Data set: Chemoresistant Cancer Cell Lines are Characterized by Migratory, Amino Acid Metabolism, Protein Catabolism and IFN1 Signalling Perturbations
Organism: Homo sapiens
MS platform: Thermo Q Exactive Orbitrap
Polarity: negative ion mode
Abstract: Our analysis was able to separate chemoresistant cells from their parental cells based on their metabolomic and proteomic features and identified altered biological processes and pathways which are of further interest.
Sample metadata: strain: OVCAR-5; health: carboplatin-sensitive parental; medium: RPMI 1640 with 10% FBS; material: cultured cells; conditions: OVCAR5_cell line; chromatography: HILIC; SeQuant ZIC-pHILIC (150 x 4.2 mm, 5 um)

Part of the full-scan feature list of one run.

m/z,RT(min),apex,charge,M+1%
278.9485,9.45,2.5e5,-,-
216.7952,9.47,2.8e6,-,-
182.0537,9.47,6.3e5,-,-
257.7848,9.47,2.9e5,-,-
218.7928,9.48,8.1e5,-,-
205.8163,9.48,4.4e5,-,-
336.6545,9.48,2.9e5,-,-
259.7826,9.50,4.5e5,-,-
301.7323,9.50,3.9e5,-,-
305.7281,9.51,5.9e5,-,-
141.9204,9.51,4.2e5,-,-
528.4566,9.51,3.1e5,-,-
103.0398,9.53,1.1e6,-,-
90.0275,9.54,2.8e6,-,-
257.9595,9.54,4.6e5,-,-
263.9678,9.56,3.3e5,-,-
312.6956,9.56,3.3e5,-,-
205.8645,9.59,5.1e5,-,-
203.8666,9.59,3.5e5,-,-
586.2057,9.59,3.2e5,-,-
144.9752,9.60,5.1e5,-,-
516.3294,9.60,3.3e5,-,-
587.2007,9.62,1.0e6,1,29
204.8380,9.62,7.4e5,-,-
258.0795,9.62,2.8e5,-,-
188.0561,9.63,1.7e6,-,-
301.0560,9.63,5.4e5,-,-
111.0197,9.63,3.7e5,-,-
259.9572,9.63,3.2e5,-,-
174.0986,9.65,2.2e6,-,-
89.0136,9.65,1.2e6,-,-
261.9698,9.65,4.4e5,-,-
231.1234,9.65,3.0e5,-,-
372.1043,9.65,3.0e5,-,-
515.3270,9.66,1.2e6,-,-
355.0350,9.66,4.3e5,-,-
244.0038,9.68,4.8e5,-,-
741.4971,9.69,4.6e5,-,-
147.0449,9.69,3.1e5,-,-
190.0096,9.69,2.6e5,-,-
307.7257,9.71,3.0e5,-,-
357.8193,9.72,2.5e5,-,-
297.7660,9.74,8.7e5,-,-
208.8334,9.74,4.0e5,-,-
224.8016,9.74,3.3e5,-,-
96.9354,9.75,2.4e6,-,-
167.0575,9.75,3.6e5,-,-
370.7811,9.75,2.9e5,-,-
321.6962,9.77,7.3e5,-,-
374.1201,9.77,3.2e5,-,-
89.0145,9.78,1.4e6,-,-
89.0352,9.78,1.0e6,-,-
133.0311,9.80,2.7e5,-,-
325.6916,9.81,4.5e5,-,-
678.2676,9.81,3.1e5,-,-
332.6594,9.83,1.2e6,-,-
89.0123,9.83,6.0e5,-,-
187.0972,9.83,4.0e5,-,-
330.6620,9.84,1.1e6,-,-
128.0509,9.84,8.0e5,-,-
254.9507,9.86,3.0e5,-,-
312.7002,9.86,2.5e5,-,-
530.4535,9.87,3.8e5,-,-
355.8218,9.87,3.2e5,-,-
205.8646,9.87,2.7e5,-,-
394.6602,9.89,3.6e5,-,-
134.0489,9.89,3.5e5,-,-
190.0095,9.89,2.8e5,-,-
209.9655,9.90,1.2e6,-,-
328.6645,9.90,4.8e5,-,-
221.9465,9.90,4.4e5,-,-
170.9547,9.90,4.2e5,-,-
430.0848,9.92,3.1e5,-,-
146.0456,9.94,2.5e6,-,-
296.7803,9.95,3.7e5,-,-
221.7889,9.97,3.2e5,-,-
281.8487,9.98,4.3e5,-,-
283.9435,9.98,3.9e5,-,-
176.0714,9.98,3.7e5,-,-
301.0405,9.98,3.5e5,-,-
286.9377,10.00,1.2e6,-,-
370.7811,10.00,4.6e5,-,-
114.0241,10.00,4.4e5,-,-
89.0125,10.01,1.9e6,-,-
170.9545,10.01,3.8e5,-,-
168.9486,10.01,3.3e5,-,-
88.9914,10.01,3.1e5,-,-
259.8872,10.03,2.3e6,-,-
348.8198,10.03,1.4e6,-,-
257.8891,10.04,2.7e6,-,-
89.0162,10.04,2.0e6,-,-
89.0460,10.04,7.2e5,-,-
90.0298,10.04,5.5e5,-,-
357.8200,10.04,5.2e5,-,-
266.8893,10.06,1.7e6,-,-
333.9069,10.06,8.1e5,-,-
261.8853,10.06,5.9e5,-,-
221.8113,10.06,4.5e5,-,-
355.8221,10.06,4.1e5,-,-
133.0312,10.06,3.6e5,-,-
420.8403,10.07,1.9e6,-,-
115.0201,10.07,1.6e6,-,-
418.8426,10.07,1.2e6,-,-
422.8394,10.07,1.2e6,-,-
457.7162,10.07,5.2e5,-,-
89.4502,10.07,4.3e5,-,-
185.1054,10.07,3.8e5,-,-
88.6010,10.07,3.7e5,-,-
366.7856,10.09,2.7e6,-,-
179.9550,10.09,1.9e6,-,-
128.0199,10.09,1.9e6,-,-
284.9399,10.09,1.6e6,1,22
639.3781,10.09,1.4e6,1,41
350.8181,10.09,7.5e5,-,-
453.7205,10.09,5.6e5,-,-
240.9782,10.09,3.1e5,-,-
205.8662,10.09,2.8e5,-,-
279.8508,10.10,2.3e6,-,-
368.7835,10.10,1.6e6,-,-
364.7874,10.10,1.6e6,-,-
268.8877,10.10,1.5e6,-,-
87.0085,10.10,9.8e5,-,-
455.7183,10.10,7.8e5,-,-
334.6573,10.10,7.5e5,-,-
346.8215,10.12,9.5e5,-,-
168.9564,10.12,8.8e5,-,-
270.8855,10.12,6.7e5,-,-
221.0119,10.13,1.4e6,-,-
186.9225,10.13,7.5e5,-,-
89.0016,10.13,6.8e5,-,-
219.0775,10.13,3.6e5,-,-
322.0404,10.16,9.4e5,-,-
188.9202,10.16,7.0e5,-,-
641.3906,10.16,4.5e5,-,-
321.0415,10.16,3.3e5,-,-
128.0714,10.18,4.7e5,-,-
203.8687,10.19,4.3e5,-,-
254.9505,10.19,4.2e5,-,-
188.0608,10.21,1.4e6,-,-
252.9523,10.21,8.4e5,-,-
218.8278,10.21,3.8e5,-,-
680.2668,10.21,3.2e5,-,-
678.2688,10.22,3.8e5,-,-
91.0398,10.24,2.8e6,-,-
225.0065,10.25,6.8e5,-,-
316.9180,10.25,3.9e5,-,-
372.2210,10.27,4.5e5,-,-
482.1751,10.27,4.4e5,-,-
212.0174,10.28,7.0e5,-,-
320.0435,10.28,5.9e5,-,-
296.7803,10.28,4.7e5,-,-
264.1085,10.28,3.9e5,-,-
210.0111,10.28,3.7e5,-,-
128.0597,10.30,8.5e5,-,-
127.9979,10.30,6.6e5,-,-
331.1508,10.30,3.8e5,-,-
806.5383,10.31,1.1e6,1,46
207.0771,10.31,5.1e5,-,-
131.0422,10.31,4.5e5,-,-
452.3316,10.31,4.4e5,-,-
128.0562,10.34,2.0e6,-,-
176.0717,10.34,4.2e5,-,-
218.0667,10.36,1.2e6,-,-
292.7840,10.36,4.8e5,-,-
208.8338,10.36,3.6e5,-,-
128.0621,10.39,1.1e6,-,-
226.0116,10.39,5.4e5,-,-
354.2027,10.39,4.7e5,-,-
92.0674,10.39,3.6e5,-,-
134.0489,10.41,1.5e6,-,-
496.7272,10.41,1.3e6,-,-
128.7703,10.41,1.1e6,-,-
323.6942,10.41,7.7e5,-,-
418.8952,10.41,7.1e5,-,-
490.1468,10.41,6.6e5,-,-
320.8597,10.41,6.5e5,-,-
298.8983,10.41,6.5e5,-,-
150.0168,10.42,2.0e6,-,-
409.7922,10.42,1.1e6,-,-
280.0628,10.42,9.7e5,-,-
329.8249,10.42,8.9e5,-,-
492.7306,10.42,6.7e5,-,-
340.1257,10.42,4.9e5,-,-
223.8097,10.42,4.4e5,-,-
191.0195,10.42,4.4e5,-,-
494.7289,10.44,1.2e6,-,-
216.9675,10.44,8.4e5,-,-
283.8008,10.44,7.2e5,-,-
218.8276,10.44,4.8e5,-,-
207.9673,10.45,2.2e6,-,-
128.0576,10.45,1.5e6,-,-
128.0723,10.45,1.4e6,-,-
448.0329,10.45,5.4e5,-,-
139.0071,10.45,4.8e5,-,-
199.1336,10.45,4.8e5,-,-
339.1224,10.47,2.3e6,-,-
430.0837,10.47,9.6e5,-,-
296.8999,10.47,6.8e5,-,-
170.9963,10.47,5.7e5,-,-
305.7284,10.47,3.7e5,-,-
